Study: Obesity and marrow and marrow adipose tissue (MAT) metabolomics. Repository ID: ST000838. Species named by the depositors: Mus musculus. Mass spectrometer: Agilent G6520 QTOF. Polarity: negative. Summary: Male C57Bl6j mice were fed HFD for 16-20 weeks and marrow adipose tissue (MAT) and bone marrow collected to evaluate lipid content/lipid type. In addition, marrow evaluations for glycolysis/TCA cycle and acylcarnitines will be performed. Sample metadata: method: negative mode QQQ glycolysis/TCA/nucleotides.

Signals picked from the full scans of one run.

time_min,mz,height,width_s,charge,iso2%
4.51,231.134,1.7e3,20,-,-
4.51,495.292,9.9e2,26,-,-
4.51,157.123,8.2e2,9,-,-
4.53,166.019,1.7e3,12,-,-
4.53,173.079,1.7e3,10,-,-
4.53,352.031,8.8e2,13,-,-
4.55,376.151,1.8e3,13,-,-
4.55,397.152,1.6e3,16,1,-
4.55,176.042,1.1e3,17,-,-
4.55,159.064,8.7e2,15,-,-
4.56,241.215,1.0e3,12,-,-
4.56,248.042,8.7e2,17,-,-
4.56,345.222,7.9e2,6,-,-
4.58,175.047,2.9e3,12,-,-
4.58,170.074,1.6e3,44,-,-
4.58,196.070,1.1e3,14,-,-
4.60,528.239,9.5e2,15,-,-
4.61,379.188,1.3e3,19,-,-
4.61,260.982,1.1e3,8,-,-
4.61,269.247,1.1e3,57,-,-
4.61,495.125,9.2e2,19,-,-
4.63,427.258,1.4e3,33,-,-
4.63,325.019,1.4e3,49,-,-
4.63,423.034,1.2e3,23,-,-
4.63,345.026,1.2e3,7,-,-
4.63,261.055,9.9e2,63,-,-
4.65,219.082,1.1e3,19,-,-
4.66,238.024,1.7e3,6,-,-
4.66,423.038,1.5e3,11,-,-
4.66,456.257,1.3e3,67,-,-
4.66,203.086,9.7e2,12,-,-
4.68,115.049,2.0e3,18,-,-
4.68,385.225,9.5e2,7,-,-
4.71,345.029,1.3e3,18,-,-
4.71,248.045,7.9e2,4,-,-
4.73,124.993,2.7e3,14,-,-
4.73,232.924,1.7e3,45,-,-
4.73,199.073,1.1e3,5,-,-
4.73,78.918,1.0e3,32,-,-
4.74,216.037,1.6e3,21,-,-
